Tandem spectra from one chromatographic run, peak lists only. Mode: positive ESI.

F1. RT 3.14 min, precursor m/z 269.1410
[103.001,4%]  [120.958,92%]  [121.956,4%]  [138.967,100%]  [139.968,11%]  [140.958,5%]  [141.071,5%]  [154.048,5%]  [156.974,8%]  [171.115,4%]  [198.936,7%]  [210.931,8%]  [217.945,6%]

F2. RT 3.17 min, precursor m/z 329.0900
[55.058,10%]  [73.068,65%]  [74.073,13%]  [79.057,17%]  [81.035,7%]  [91.058,9%]  [98.986,28%]  [105.077,14%]  [117.061,8%]  [127.041,15%]  [129.076,8%]  [132.913,10%]  [138.964,9%]  [145.052,67%]  [146.953,37%]  [151.047,8%]  [178.086,18%]  [180.923,45%]  [184.078,7%]  [190.942,8%]  [194.103,30%]  [198.935,100%]  [199.932,21%]  [200.936,10%]  [203.182,11%]  [209.879,21%]  [210.022,22%]  [210.875,8%]  [216.952,16%]  [218.944,19%]  [227.888,23%]  [228.097,17%]  [245.904,8%]  [246.904,14%]  [269.853,11%]  [276.909,9%]

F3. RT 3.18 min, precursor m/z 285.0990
[60.982,8%]  [73.068,33%]  [102.013,8%]  [102.020,5%]  [102.033,8%]  [106.997,8%]  [115.038,6%]  [115.052,4%]  [173.183,6%]  [180.925,38%]  [182.941,5%]  [198.937,100%]  [199.937,11%]  [200.937,11%]  [216.943,4%]  [226.928,13%]  [239.083,5%]

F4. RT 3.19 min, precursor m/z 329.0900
[55.062,7%]  [73.067,100%]  [91.055,8%]  [95.039,9%]  [95.053,10%]  [98.986,11%]  [101.060,9%]  [112.977,28%]  [120.953,10%]  [125.058,9%]  [132.085,17%]  [138.019,12%]  [145.052,100%]  [151.034,7%]  [151.048,7%]  [167.032,9%]  [169.090,9%]  [180.922,27%]  [185.048,12%]  [195.109,8%]  [198.934,95%]  [200.933,11%]  [203.097,11%]  [205.890,14%]  [209.878,47%]  [210.872,17%]  [211.044,7%]  [216.944,28%]  [217.129,8%]  [227.885,22%]  [229.900,12%]  [238.129,9%]  [246.915,10%]  [257.958,7%]  [273.098,8%]  [278.891,12%]

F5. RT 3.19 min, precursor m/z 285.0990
[60.988,11%]  [73.069,25%]  [101.063,8%]  [102.017,45%]  [120.955,4%]  [132.974,5%]  [137.034,5%]  [138.957,5%]  [164.933,8%]  [180.925,58%]  [182.939,5%]  [198.936,100%]  [198.984,7%]  [199.933,7%]  [200.937,9%]  [202.940,7%]  [216.943,10%]  [226.934,12%]

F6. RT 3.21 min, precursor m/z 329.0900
[55.054,7%]  [73.067,100%]  [74.073,12%]  [83.018,4%]  [98.983,5%]  [99.012,7%]  [101.063,23%]  [115.051,4%]  [129.072,6%]  [130.078,4%]  [145.054,61%]  [145.066,12%]  [146.058,6%]  [147.057,6%]  [151.039,15%]  [172.963,7%]  [180.922,11%]  [198.935,73%]  [200.928,5%]  [209.876,16%]  [210.883,23%]  [217.101,7%]  [217.935,7%]  [227.897,5%]  [245.942,6%]  [250.851,6%]  [251.905,5%]  [272.913,5%]

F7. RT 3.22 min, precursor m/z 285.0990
[73.068,84%]  [81.041,6%]  [85.069,9%]  [88.078,5%]  [101.063,13%]  [102.014,57%]  [106.093,8%]  [145.056,5%]  [164.934,5%]  [166.929,7%]  [180.923,34%]  [182.941,7%]  [198.933,100%]  [199.019,13%]  [199.939,9%]  [200.928,7%]  [208.928,7%]  [216.947,8%]  [226.933,18%]  [227.936,5%]  [233.224,5%]  [270.292,6%]  [275.859,6%]

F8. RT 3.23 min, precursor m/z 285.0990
[73.069,34%]  [101.063,5%]  [102.016,32%]  [136.045,5%]  [145.053,4%]  [162.982,4%]  [168.151,8%]  [180.925,20%]  [181.925,5%]  [182.944,4%]  [198.936,100%]  [199.932,5%]  [200.940,5%]  [216.945,12%]  [226.931,11%]

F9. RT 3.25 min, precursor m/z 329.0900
[120.088,6%]  [124.016,12%]  [132.083,6%]  [132.908,7%]  [136.955,16%]  [144.825,10%]  [145.011,8%]  [145.053,99%]  [150.934,6%]  [151.042,42%]  [151.911,9%]  [167.038,7%]  [168.037,7%]  [175.891,7%]  [180.923,30%]  [180.931,6%]  [184.939,11%]  [185.042,11%]  [192.877,7%]  [198.935,100%]  [199.924,22%]  [200.173,7%]  [200.929,12%]  [200.946,7%]  [209.879,57%]  [216.948,19%]  [217.901,9%]  [222.024,7%]  [227.886,32%]  [242.985,11%]  [245.891,12%]  [249.839,9%]  [250.905,8%]  [256.999,15%]  [257.037,6%]  [269.182,7%]

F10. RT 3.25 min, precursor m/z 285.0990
[55.060,8%]  [73.069,100%]  [88.077,5%]  [101.063,24%]  [102.015,47%]  [103.001,4%]  [106.084,5%]  [106.093,4%]  [106.996,5%]  [118.067,6%]  [120.023,5%]  [120.958,5%]  [122.027,5%]  [122.103,5%]  [124.044,4%]  [127.063,4%]  [129.055,5%]  [132.977,5%]  [139.989,6%]  [143.862,4%]  [145.051,26%]  [155.048,5%]  [157.065,7%]  [164.936,13%]  [170.106,5%]  [180.925,33%]  [182.088,5%]  [183.036,5%]  [198.937,82%]  [199.928,10%]  [200.935,21%]  [200.947,5%]  [216.921,10%]  [216.942,16%]  [216.962,11%]  [226.929,9%]

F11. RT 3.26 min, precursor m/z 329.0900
[55.058,10%]  [73.067,84%]  [101.064,20%]  [112.987,6%]  [145.054,100%]  [151.043,14%]  [180.922,7%]  [198.935,32%]  [200.938,8%]  [209.875,6%]  [209.888,9%]  [216.949,12%]  [284.093,5%]

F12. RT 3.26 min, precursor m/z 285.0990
[55.058,6%]  [60.990,8%]  [73.068,25%]  [85.037,6%]  [88.078,7%]  [91.063,9%]  [98.977,5%]  [101.064,6%]  [102.016,35%]  [120.952,6%]  [123.960,6%]  [141.066,5%]  [145.041,4%]  [145.053,6%]  [150.987,5%]  [151.044,6%]  [164.936,6%]  [174.100,8%]  [180.921,29%]  [180.933,15%]  [198.935,100%]  [209.888,6%]  [216.949,12%]  [234.953,6%]

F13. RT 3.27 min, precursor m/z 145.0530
[62.931,46%]  [64.932,38%]  [67.033,14%]  [77.041,20%]  [91.057,6%]  [103.055,10%]  [103.957,100%]  [104.957,7%]  [105.958,30%]  [116.064,5%]

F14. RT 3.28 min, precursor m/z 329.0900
[55.057,13%]  [73.068,100%]  [74.071,7%]  [95.050,11%]  [95.090,6%]  [101.060,22%]  [112.990,7%]  [123.044,7%]  [145.054,93%]  [146.059,7%]  [151.037,25%]  [151.151,4%]  [180.924,6%]  [185.043,6%]  [198.931,12%]  [199.933,7%]  [200.925,6%]  [209.877,23%]  [211.875,4%]  [216.946,9%]  [226.989,5%]

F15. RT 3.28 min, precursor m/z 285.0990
[60.988,16%]  [73.067,78%]  [101.062,8%]  [102.013,36%]  [106.085,10%]  [115.039,6%]  [120.029,5%]  [125.096,7%]  [132.977,6%]  [142.082,5%]  [143.139,4%]  [145.055,6%]  [156.095,6%]  [180.925,32%]  [182.928,6%]  [198.936,100%]  [199.931,11%]  [214.068,7%]  [216.945,15%]  [227.925,10%]

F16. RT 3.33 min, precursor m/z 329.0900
[55.058,10%]  [56.062,5%]  [73.068,75%]  [74.070,5%]  [88.043,6%]  [88.080,7%]  [91.059,4%]  [97.032,4%]  [101.062,15%]  [112.960,6%]  [112.987,5%]  [119.059,10%]  [140.975,4%]  [145.052,100%]  [147.053,8%]  [150.910,7%]  [151.038,19%]  [167.928,15%]  [170.931,4%]  [180.920,21%]  [186.050,4%]  [198.936,35%]  [199.930,10%]  [200.927,6%]  [207.103,4%]  [209.863,7%]  [209.876,19%]  [210.883,19%]  [216.062,5%]  [216.949,8%]  [218.941,5%]  [226.986,5%]  [227.888,13%]  [278.889,5%]  [284.300,5%]

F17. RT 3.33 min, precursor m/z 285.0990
[60.990,10%]  [70.072,8%]  [73.067,100%]  [83.095,7%]  [88.079,40%]  [94.074,5%]  [95.092,6%]  [101.063,13%]  [102.017,34%]  [105.071,4%]  [106.086,13%]  [106.094,56%]  [106.856,5%]  [120.020,8%]  [123.120,5%]  [143.051,4%]  [145.056,10%]  [148.090,11%]  [158.101,7%]  [161.025,5%]  [180.926,54%]  [181.081,4%]  [181.925,4%]  [182.929,10%]  [182.939,7%]  [184.052,10%]  [184.085,5%]  [195.091,4%]  [198.934,96%]  [199.937,14%]  [200.922,9%]  [208.203,5%]  [216.948,16%]  [226.934,5%]  [227.201,20%]  [270.246,9%]

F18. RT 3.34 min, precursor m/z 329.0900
[114.069,8%]  [114.999,6%]  [127.958,5%]  [145.051,39%]  [145.106,8%]  [146.053,11%]  [151.040,33%]  [152.064,6%]  [153.081,6%]  [167.920,5%]  [167.928,6%]  [172.869,6%]  [180.916,19%]  [182.920,12%]  [185.046,12%]  [192.871,8%]  [196.972,6%]  [198.935,100%]  [200.933,16%]  [209.879,41%]  [210.885,19%]  [212.893,5%]  [216.947,24%]  [217.943,5%]  [226.982,6%]  [227.885,9%]  [229.093,5%]  [229.879,15%]  [234.955,9%]  [245.896,10%]  [245.919,6%]  [246.895,11%]  [247.871,42%]  [257.933,8%]  [261.821,8%]  [270.145,6%]

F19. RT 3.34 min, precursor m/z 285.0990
[67.054,12%]  [70.070,15%]  [71.085,5%]  [73.070,35%]  [88.078,54%]  [95.089,16%]  [96.055,5%]  [101.968,10%]  [102.017,32%]  [102.024,6%]  [103.000,5%]  [105.074,17%]  [106.090,41%]  [116.930,4%]  [135.118,6%]  [138.968,7%]  [140.053,9%]  [148.080,4%]  [151.048,4%]  [164.929,6%]  [180.921,33%]  [182.087,5%]  [182.939,14%]  [184.939,4%]  [198.935,100%]  [199.058,6%]  [199.936,10%]  [200.949,5%]  [216.945,10%]  [226.931,14%]  [227.208,12%]  [236.953,5%]  [244.115,16%]  [270.240,14%]

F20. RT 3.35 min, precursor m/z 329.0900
[55.058,10%]  [70.068,4%]  [73.068,100%]  [74.055,4%]  [89.890,17%]  [95.049,10%]  [101.062,17%]  [116.043,5%]  [132.907,13%]  [145.056,30%]  [149.038,4%]  [151.042,16%]  [180.932,8%]  [182.934,4%]  [185.047,5%]  [198.938,69%]  [199.938,15%]  [200.932,23%]  [201.015,5%]  [202.122,4%]  [208.943,6%]  [209.877,63%]  [213.010,5%]  [215.121,4%]  [216.949,15%]  [217.947,9%]  [218.937,5%]  [227.888,25%]  [228.890,9%]  [229.881,8%]  [230.884,6%]  [243.767,5%]  [270.240,4%]  [270.282,9%]  [285.123,12%]  [315.809,6%]

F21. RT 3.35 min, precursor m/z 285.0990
[70.067,20%]  [73.067,30%]  [79.058,11%]  [88.080,21%]  [95.088,6%]  [102.018,23%]  [106.089,23%]  [109.103,9%]  [120.953,4%]  [129.061,5%]  [145.036,9%]  [145.052,14%]  [180.925,44%]  [198.937,100%]  [199.940,11%]  [200.939,12%]  [216.940,18%]  [219.184,5%]  [226.929,27%]  [227.932,4%]  [241.951,10%]  [270.246,9%]

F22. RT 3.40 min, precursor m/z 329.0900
[70.065,5%]  [73.068,45%]  [94.077,5%]  [98.999,42%]  [100.111,4%]  [101.062,8%]  [114.944,6%]  [149.102,5%]  [151.040,13%]  [165.128,5%]  [167.919,4%]  [168.038,7%]  [170.071,6%]  [174.090,6%]  [180.100,6%]  [180.926,14%]  [182.919,6%]  [191.093,5%]  [192.879,5%]  [198.935,100%]  [199.826,10%]  [199.936,11%]  [200.928,7%]  [209.875,28%]  [210.867,20%]  [210.886,21%]  [211.883,24%]  [216.946,20%]  [227.896,13%]  [228.887,16%]  [245.896,5%]  [284.185,7%]  [311.052,6%]

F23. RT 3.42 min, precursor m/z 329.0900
[73.067,14%]  [85.052,5%]  [91.056,7%]  [94.044,4%]  [95.085,6%]  [97.029,7%]  [97.971,5%]  [102.050,4%]  [111.047,4%]  [123.932,7%]  [132.902,5%]  [134.094,5%]  [141.956,5%]  [145.051,13%]  [146.101,4%]  [147.070,5%]  [149.012,4%]  [158.097,5%]  [180.924,18%]  [184.913,4%]  [190.020,4%]  [198.910,12%]  [198.935,100%]  [199.936,22%]  [200.935,10%]  [209.878,55%]  [211.875,10%]  [213.031,25%]  [216.953,16%]  [227.890,35%]  [229.871,4%]  [275.224,4%]  [281.881,4%]  [284.289,5%]

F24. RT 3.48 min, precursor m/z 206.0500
[78.987,13%]  [81.039,5%]  [104.962,11%]  [105.964,8%]  [106.067,8%]  [107.055,5%]  [117.080,5%]  [120.957,100%]  [121.952,5%]  [122.973,11%]  [132.039,4%]  [132.044,5%]  [132.052,6%]  [132.106,5%]  [133.058,10%]  [138.969,45%]  [139.120,7%]  [148.948,9%]  [161.049,6%]  [163.124,6%]  [178.047,6%]  [179.079,5%]

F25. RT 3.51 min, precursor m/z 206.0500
[72.048,10%]  [84.962,12%]  [104.960,24%]  [120.957,100%]  [122.972,9%]  [132.047,42%]  [138.967,18%]  [140.959,7%]  [146.065,6%]  [163.083,7%]  [183.070,4%]

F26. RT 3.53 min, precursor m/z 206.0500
[78.985,16%]  [94.970,12%]  [104.963,29%]  [116.059,5%]  [120.957,100%]  [122.955,6%]  [138.969,29%]  [146.066,10%]  [150.068,4%]  [156.973,14%]  [160.040,6%]  [178.051,6%]

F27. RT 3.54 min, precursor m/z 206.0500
[60.988,5%]  [78.989,13%]  [85.932,5%]  [95.966,5%]  [100.024,5%]  [104.962,50%]  [118.032,6%]  [120.047,4%]  [120.956,100%]  [121.149,5%]  [122.972,9%]  [130.074,4%]  [132.041,25%]  [132.058,4%]  [132.909,4%]  [138.968,52%]  [140.970,12%]  [148.952,4%]  [150.022,4%]  [152.066,6%]  [166.965,5%]  [176.070,5%]  [203.090,10%]

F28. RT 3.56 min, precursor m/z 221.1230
[91.056,6%]  [94.032,38%]  [97.936,5%]  [97.971,9%]  [120.958,100%]  [121.958,8%]  [122.028,33%]  [122.954,12%]  [138.966,50%]  [140.960,4%]  [150.065,4%]  [175.052,4%]

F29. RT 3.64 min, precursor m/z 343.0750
[73.067,20%]  [77.037,6%]  [83.055,9%]  [83.090,14%]  [87.049,4%]  [91.059,8%]  [99.011,9%]  [101.066,13%]  [102.017,7%]  [108.058,4%]  [109.028,11%]  [122.059,4%]  [127.035,4%]  [127.959,5%]  [135.076,8%]  [140.957,6%]  [142.085,4%]  [149.044,10%]  [149.099,8%]  [153.093,6%]  [155.076,9%]  [162.063,6%]  [199.026,8%]  [212.111,12%]  [231.118,4%]  [240.228,6%]  [240.890,9%]  [241.960,4%]  [244.896,4%]  [258.902,100%]  [260.192,4%]  [276.912,40%]  [277.131,5%]  [277.911,5%]  [282.078,4%]  [310.308,4%]

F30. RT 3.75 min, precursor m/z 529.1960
[123.046,9%]  [145.055,40%]  [146.057,5%]  [151.041,10%]  [167.031,8%]  [169.050,15%]  [195.083,5%]  [201.114,100%]  [202.130,5%]  [213.046,5%]  [241.110,8%]  [242.113,4%]  [269.102,10%]  [297.135,7%]  [313.096,18%]  [317.081,5%]  [340.134,5%]  [341.080,5%]  [378.847,7%]  [383.866,6%]  [385.157,7%]  [413.150,16%]  [422.119,6%]  [512.229,5%]

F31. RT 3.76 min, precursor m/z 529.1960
[73.067,24%]  [145.053,82%]  [146.056,16%]  [151.039,32%]  [167.037,8%]  [168.049,4%]  [169.050,6%]  [201.115,100%]  [202.121,10%]  [209.086,6%]  [213.041,5%]  [217.114,5%]  [241.115,11%]  [269.110,11%]  [270.104,7%]  [285.096,5%]  [313.098,34%]  [341.093,10%]  [346.160,14%]  [363.138,14%]  [373.846,9%]  [385.164,14%]  [412.121,5%]  [413.148,8%]  [414.152,6%]

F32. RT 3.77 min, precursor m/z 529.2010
[145.051,66%]  [151.039,14%]  [153.015,4%]  [167.035,29%]  [201.116,100%]  [202.107,6%]  [203.118,5%]  [205.136,5%]  [213.040,8%]  [239.084,13%]  [257.032,8%]  [269.105,47%]  [270.112,6%]  [313.090,14%]  [314.101,7%]  [366.090,4%]  [388.802,6%]  [413.147,12%]  [457.137,4%]

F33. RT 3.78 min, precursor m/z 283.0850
[82.068,7%]  [91.055,5%]  [102.014,11%]  [105.071,4%]  [105.087,17%]  [106.076,8%]  [115.057,9%]  [120.957,13%]  [129.077,4%]  [133.065,5%]  [134.068,4%]  [154.977,4%]  [155.046,5%]  [156.991,7%]  [180.918,16%]  [180.932,19%]  [181.918,8%]  [182.916,15%]  [182.945,8%]  [198.935,100%]  [199.930,12%]  [201.115,5%]  [203.093,4%]  [209.869,5%]  [216.954,16%]  [226.932,12%]  [227.914,4%]  [234.965,5%]  [251.982,5%]  [252.099,8%]

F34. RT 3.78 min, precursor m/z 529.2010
[73.068,26%]  [139.035,9%]  [145.053,100%]  [145.091,5%]  [151.041,14%]  [166.045,6%]  [167.035,20%]  [169.049,30%]  [201.118,98%]  [202.118,8%]  [202.142,5%]  [213.039,5%]  [241.112,20%]  [269.092,6%]  [313.099,9%]  [314.100,6%]  [367.143,4%]  [385.160,9%]  [413.145,21%]  [489.140,4%]

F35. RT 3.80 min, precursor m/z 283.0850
[78.036,5%]  [91.056,7%]  [93.075,5%]  [97.083,10%]  [102.011,6%]  [105.074,6%]  [107.087,6%]  [111.056,5%]  [113.021,5%]  [113.942,6%]  [114.096,5%]  [117.072,5%]  [119.088,13%]  [121.109,5%]  [128.072,5%]  [130.083,6%]  [132.973,5%]  [139.016,6%]  [149.135,6%]  [172.037,5%]  [180.925,40%]  [181.105,5%]  [181.931,5%]  [182.932,6%]  [182.944,7%]  [198.934,100%]  [199.935,14%]  [216.951,5%]  [216.964,6%]  [217.010,6%]  [228.224,11%]  [238.074,5%]  [240.111,7%]  [250.968,7%]  [268.124,7%]  [271.045,10%]

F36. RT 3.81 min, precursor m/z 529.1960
[73.069,27%]  [101.064,5%]  [123.049,5%]  [129.168,5%]  [139.043,6%]  [145.053,100%]  [145.849,4%]  [146.059,5%]  [151.040,19%]  [167.036,23%]  [169.055,19%]  [169.107,5%]  [185.046,7%]  [194.970,11%]  [201.115,94%]  [202.122,13%]  [202.941,6%]  [213.039,8%]  [239.124,5%]  [241.114,16%]  [242.103,4%]  [257.026,8%]  [269.103,66%]  [285.106,5%]  [310.313,7%]  [313.099,13%]  [315.866,4%]  [390.970,7%]  [413.149,12%]

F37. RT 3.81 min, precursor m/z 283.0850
[86.097,26%]  [91.062,6%]  [98.977,5%]  [102.016,4%]  [105.074,4%]  [120.956,5%]  [134.094,9%]  [142.089,5%]  [145.961,4%]  [164.934,4%]  [173.030,4%]  [180.927,10%]  [182.932,20%]  [195.081,15%]  [198.934,100%]  [199.928,5%]  [200.941,9%]  [201.945,5%]  [216.933,7%]  [216.949,18%]  [226.925,28%]  [227.883,7%]  [267.088,4%]

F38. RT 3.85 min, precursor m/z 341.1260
[55.060,5%]  [73.069,100%]  [74.073,5%]  [77.043,5%]  [88.040,5%]  [91.061,16%]  [98.100,6%]  [115.010,7%]  [116.057,6%]  [117.067,6%]  [119.044,6%]  [123.074,6%]  [125.109,8%]  [145.055,6%]  [145.105,5%]  [146.063,17%]  [146.860,8%]  [152.068,6%]  [165.061,7%]  [167.995,6%]  [169.079,7%]  [171.972,5%]  [173.085,20%]  [188.913,5%]  [201.123,6%]  [202.127,5%]  [204.883,30%]  [238.179,5%]  [249.108,6%]  [258.892,10%]  [258.910,6%]  [259.022,14%]  [270.090,6%]  [276.920,5%]  [297.112,5%]  [322.204,9%]

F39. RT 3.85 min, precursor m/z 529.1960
[73.070,6%]  [91.051,11%]  [98.063,6%]  [109.031,6%]  [110.014,16%]  [144.004,6%]  [145.053,100%]  [151.040,6%]  [158.067,6%]  [164.020,8%]  [167.030,10%]  [167.047,11%]  [169.055,10%]  [180.076,6%]  [201.119,91%]  [210.879,6%]  [213.047,20%]  [239.084,17%]  [241.120,14%]  [258.910,6%]  [274.869,8%]  [279.191,8%]  [281.953,10%]  [292.885,8%]  [297.131,10%]  [309.147,10%]  [313.910,7%]  [335.090,7%]  [343.140,11%]  [364.722,7%]  [371.141,7%]  [388.042,6%]  [401.032,6%]  [411.830,8%]  [443.723,8%]  [451.085,7%]

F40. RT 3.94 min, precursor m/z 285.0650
[60.995,7%]  [68.052,9%]  [73.068,82%]  [74.072,9%]  [83.051,7%]  [84.042,14%]  [84.941,18%]  [88.082,7%]  [98.964,7%]  [102.016,100%]  [102.059,7%]  [103.020,6%]  [103.059,6%]  [106.093,6%]  [107.100,8%]  [109.014,6%]  [109.063,7%]  [120.061,7%]  [126.980,8%]  [128.064,6%]  [130.071,8%]  [135.097,7%]  [141.074,6%]  [143.079,6%]  [152.065,7%]  [158.063,9%]  [173.083,13%]  [180.925,45%]  [181.101,6%]  [181.938,8%]  [198.937,61%]  [199.926,11%]  [200.943,22%]  [216.947,12%]  [226.929,6%]  [234.911,6%]

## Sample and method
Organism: Bacillus velezensis and Rhizoctonia solani
Mass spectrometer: Xevo G2 Q-Tof
Preparation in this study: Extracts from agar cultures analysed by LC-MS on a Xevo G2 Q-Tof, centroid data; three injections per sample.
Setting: co-culture zone, pathogen side
Treatment: co-culture with R. solani
Data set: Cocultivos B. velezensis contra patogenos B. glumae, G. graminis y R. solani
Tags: coculture
Accession: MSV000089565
